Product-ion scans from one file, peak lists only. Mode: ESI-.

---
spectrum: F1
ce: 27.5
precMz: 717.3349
mass: [93.0345,137.0244]
RelativeIntensity: [284,999]

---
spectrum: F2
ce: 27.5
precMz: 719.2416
mass: [93.0344,137.0244,299.0773]
RelativeIntensity: [193,999,342]

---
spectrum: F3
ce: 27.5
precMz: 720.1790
mass: [160.0404,191.0565,204.0305,366.0834]
RelativeIntensity: [999,26,74,462]

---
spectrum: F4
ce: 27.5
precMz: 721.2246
mass: [96.9601]
RelativeIntensity: [999]

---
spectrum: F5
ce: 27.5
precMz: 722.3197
mass: [59.0137,61.9883,227.1082,228.1109,229.1147,588.3000]
RelativeIntensity: [37,999,39,43,26,40]

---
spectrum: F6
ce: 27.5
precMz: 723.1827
mass: [96.9600]
RelativeIntensity: [999]

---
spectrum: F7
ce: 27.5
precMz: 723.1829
mass: [96.9600]
RelativeIntensity: [999]

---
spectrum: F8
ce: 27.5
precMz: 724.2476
mass: [59.0138,61.9883,161.0459]
RelativeIntensity: [57,999,20]

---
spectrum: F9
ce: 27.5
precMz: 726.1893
mass: [160.0404,204.0303,366.0833]
RelativeIntensity: [999,62,491]

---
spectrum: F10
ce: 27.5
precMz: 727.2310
mass: [71.0139,115.0036,133.0142]
RelativeIntensity: [63,349,999]

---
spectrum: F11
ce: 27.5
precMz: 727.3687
mass: [78.9591,89.0244,96.9694,101.0241,111.0815,152.9960,173.0819,223.0004,241.0121,255.2329,259.0206,267.2328,268.2363,309.0752,397.1324,409.2348,667.3807,727.3662]
RelativeIntensity: [346,21,55,19,588,284,741,22,328,259,18,28,22,20,21,28,29,999]

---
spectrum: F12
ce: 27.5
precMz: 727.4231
mass: [96.9600,293.1796]
RelativeIntensity: [213,999]

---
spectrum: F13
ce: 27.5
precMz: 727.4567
mass: [78.9593,152.9957,433.2361,470.7692]
RelativeIntensity: [198,999,500,36]

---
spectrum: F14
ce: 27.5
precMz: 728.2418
mass: [61.9883]
RelativeIntensity: [999]

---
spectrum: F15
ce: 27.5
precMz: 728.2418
mass: [61.9883]
RelativeIntensity: [999]

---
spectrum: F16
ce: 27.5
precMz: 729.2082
mass: [96.9601]
RelativeIntensity: [999]

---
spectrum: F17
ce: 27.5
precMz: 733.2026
mass: [96.9600]
RelativeIntensity: [999]

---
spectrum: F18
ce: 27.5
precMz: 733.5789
mass: [277.2172,455.3539]
RelativeIntensity: [27,999]

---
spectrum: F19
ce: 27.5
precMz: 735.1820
mass: [96.9600]
RelativeIntensity: [999]

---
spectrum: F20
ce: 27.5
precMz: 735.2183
mass: [96.9600]
RelativeIntensity: [999]

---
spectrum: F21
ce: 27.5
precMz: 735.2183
mass: [96.9600]
RelativeIntensity: [999]

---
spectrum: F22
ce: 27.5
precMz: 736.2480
mass: [59.0139,61.9883]
RelativeIntensity: [106,999]

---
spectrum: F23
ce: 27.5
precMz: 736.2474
mass: [71.0137,115.0036,133.0143]
RelativeIntensity: [71,369,999]

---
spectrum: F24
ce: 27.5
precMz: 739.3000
mass: [99.9259,116.9285,279.2340]
RelativeIntensity: [33,999,25]

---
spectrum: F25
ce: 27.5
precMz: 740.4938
mass: [61.9883,680.5098,740.4939]
RelativeIntensity: [999,36,343]

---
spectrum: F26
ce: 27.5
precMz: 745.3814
mass: [149.0245,163.0403,164.0478,175.0033,190.0275,205.0508,209.0463,223.0614,277.2172,467.1579,745.3803]
RelativeIntensity: [78,20,172,81,711,851,22,108,214,116,999]

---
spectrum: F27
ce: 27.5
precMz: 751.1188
mass: [73.0294,99.0087,99.9260,116.9285,117.0193,283.0615]
RelativeIntensity: [77,21,34,999,236,23]

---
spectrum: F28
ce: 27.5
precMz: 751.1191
mass: [73.0294,99.9260,116.9285,117.0193]
RelativeIntensity: [75,43,999,257]

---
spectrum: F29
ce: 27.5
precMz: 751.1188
mass: [73.0294,99.9257,115.0404,116.9285,117.0193,283.0617]
RelativeIntensity: [50,31,27,999,156,32]

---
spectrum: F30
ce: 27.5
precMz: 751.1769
mass: [96.9600]
RelativeIntensity: [999]

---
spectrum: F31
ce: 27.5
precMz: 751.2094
mass: [72.9931,75.0087,283.0614]
RelativeIntensity: [30,999,124]

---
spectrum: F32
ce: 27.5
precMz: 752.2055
mass: [268.0378,283.0614,645.1839]
RelativeIntensity: [156,999,50]

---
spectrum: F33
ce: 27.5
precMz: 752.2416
mass: [61.9883]
RelativeIntensity: [999]

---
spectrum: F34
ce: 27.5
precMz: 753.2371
mass: [113.0243,121.0533,136.0768,180.0667]
RelativeIntensity: [43,38,999,506]

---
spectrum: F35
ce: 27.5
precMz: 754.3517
mass: [61.9883]
RelativeIntensity: [999]

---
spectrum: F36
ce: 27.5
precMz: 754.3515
mass: [61.9883]
RelativeIntensity: [999]

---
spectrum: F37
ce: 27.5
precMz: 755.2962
mass: [99.9257,116.9285]
RelativeIntensity: [40,999]

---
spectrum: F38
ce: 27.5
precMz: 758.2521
mass: [61.9883]
RelativeIntensity: [999]

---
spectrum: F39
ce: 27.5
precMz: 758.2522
mass: [61.9883,695.2570]
RelativeIntensity: [999,42]

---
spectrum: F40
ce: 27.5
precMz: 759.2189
mass: [78.9591,79.9574,96.9600]
RelativeIntensity: [31,20,999]

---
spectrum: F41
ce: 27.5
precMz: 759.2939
mass: [71.0138,115.0036,133.0143]
RelativeIntensity: [81,341,999]

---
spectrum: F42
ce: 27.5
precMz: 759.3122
mass: [96.9600]
RelativeIntensity: [999]

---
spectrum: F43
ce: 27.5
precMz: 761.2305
mass: [93.0346,111.0448,119.0501,155.0348,163.0401,173.0454,191.0562,337.0934]
RelativeIntensity: [26,20,282,37,999,369,77,591]

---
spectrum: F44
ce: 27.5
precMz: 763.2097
mass: [87.0087,283.0613]
RelativeIntensity: [999,28]

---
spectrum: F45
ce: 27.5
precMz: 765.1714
mass: [79.9574,80.9652,95.9522,96.9601,122.9759,149.0242,152.0115,164.0480,179.0708,181.0506,193.0147,194.0583,208.0379,223.0614,317.0666,528.0949,541.1030,765.1710]
RelativeIntensity: [708,100,87,999,94,55,34,127,42,32,47,69,373,263,40,168,307,836]

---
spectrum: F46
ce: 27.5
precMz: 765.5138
mass: [87.0087,765.5140]
RelativeIntensity: [999,345]

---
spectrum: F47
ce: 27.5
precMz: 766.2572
mass: [59.0138,61.9883,70.0372,75.0058,294.7219,371.7878,641.5464,692.3773]
RelativeIntensity: [446,999,41,42,52,55,57,61]

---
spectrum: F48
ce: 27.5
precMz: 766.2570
mass: [59.0138,61.9883]
RelativeIntensity: [77,999]

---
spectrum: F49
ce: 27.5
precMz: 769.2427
mass: [59.0138,72.9931,89.0242,123.0448,135.0451,179.0350,197.0456,359.0988,409.1335]
RelativeIntensity: [25,281,23,62,68,351,999,756,65]

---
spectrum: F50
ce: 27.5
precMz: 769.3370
mass: [262.9959,346.2250,504.3736,534.4082,769.3380]
RelativeIntensity: [49,47,46,52,999]

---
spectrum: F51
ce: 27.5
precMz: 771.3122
mass: [99.9259,116.9285,117.0195]
RelativeIntensity: [26,999,41]

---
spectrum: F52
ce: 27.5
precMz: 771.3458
mass: [83.0501,95.0501,113.0244,135.0816,171.1027,183.1037,201.1134,209.1185,211.1342,229.1447,237.1504,325.2025,343.2130]
RelativeIntensity: [36,22,41,23,73,32,105,94,76,167,22,21,999]

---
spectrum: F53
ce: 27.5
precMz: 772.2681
mass: [61.9883,728.3976]
RelativeIntensity: [999,20]

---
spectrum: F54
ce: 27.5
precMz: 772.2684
mass: [61.9883]
RelativeIntensity: [999]

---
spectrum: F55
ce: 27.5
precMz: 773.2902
mass: [133.0146,164.9857,205.0865,208.0742,256.9403,288.3286,359.1511,389.1615,452.0990,512.3941,551.2170]
RelativeIntensity: [208,47,225,207,52,53,999,120,57,54,424]

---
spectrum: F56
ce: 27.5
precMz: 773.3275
mass: [78.9590,94.9810,96.9601,152.9960]
RelativeIntensity: [69,54,999,28]

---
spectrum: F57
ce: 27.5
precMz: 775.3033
mass: [123.0452,153.0557,315.1089,413.1461]
RelativeIntensity: [262,999,240,140]

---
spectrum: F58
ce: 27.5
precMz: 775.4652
mass: [96.9601,775.4646]
RelativeIntensity: [999,80]

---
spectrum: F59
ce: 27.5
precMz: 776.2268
mass: [160.0404,204.0304,366.0833]
RelativeIntensity: [999,54,482]

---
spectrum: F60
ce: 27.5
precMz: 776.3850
mass: [78.9590,152.9959,196.0377,255.2330,452.2801,776.3851]
RelativeIntensity: [209,999,79,943,78,753]

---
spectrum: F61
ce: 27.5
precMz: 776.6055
mass: [487.3434]
RelativeIntensity: [999]

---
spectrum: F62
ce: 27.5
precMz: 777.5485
mass: [58.8194,61.9883,64.4557,68.2916,78.2718,90.3049,94.6893,100.2565,218.1282,228.7078,646.7538]
RelativeIntensity: [27,999,30,27,30,31,33,31,32,31,41]

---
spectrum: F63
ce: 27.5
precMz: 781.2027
mass: [78.9590,96.9695,439.0865]
RelativeIntensity: [218,999,438]

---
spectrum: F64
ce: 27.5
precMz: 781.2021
mass: [78.9591,96.9696,439.0864]
RelativeIntensity: [224,999,496]

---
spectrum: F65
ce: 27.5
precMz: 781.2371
mass: [129.0194,147.0451,268.0377,283.0613]
RelativeIntensity: [23,205,166,999]

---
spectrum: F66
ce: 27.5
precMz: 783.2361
mass: [85.0295,191.0563]
RelativeIntensity: [29,999]

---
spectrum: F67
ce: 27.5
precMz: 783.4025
mass: [72.9930,75.0087,87.0087,105.0193]
RelativeIntensity: [21,38,21,999]

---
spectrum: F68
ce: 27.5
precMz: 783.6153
mass: [455.3538]
RelativeIntensity: [999]

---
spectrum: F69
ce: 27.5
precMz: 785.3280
mass: [99.9260,116.9285]
RelativeIntensity: [28,999]

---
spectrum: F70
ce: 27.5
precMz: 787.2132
mass: [96.9600]
RelativeIntensity: [999]

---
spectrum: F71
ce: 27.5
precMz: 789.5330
mass: [277.2176,413.2707]
RelativeIntensity: [999,203]

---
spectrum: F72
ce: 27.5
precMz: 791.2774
mass: [87.0087]
RelativeIntensity: [999]

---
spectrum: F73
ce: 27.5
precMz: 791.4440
mass: [59.0138,171.1028,199.1340,201.1143,209.1187,289.1813,307.1926,325.2035,343.2130]
RelativeIntensity: [26,51,24,41,140,27,21,68,999]

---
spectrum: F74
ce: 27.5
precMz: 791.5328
mass: [195.1393,277.2175,295.2282]
RelativeIntensity: [213,189,999]

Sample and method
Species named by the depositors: Coptis chinensis
MS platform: Q Exactive
Title: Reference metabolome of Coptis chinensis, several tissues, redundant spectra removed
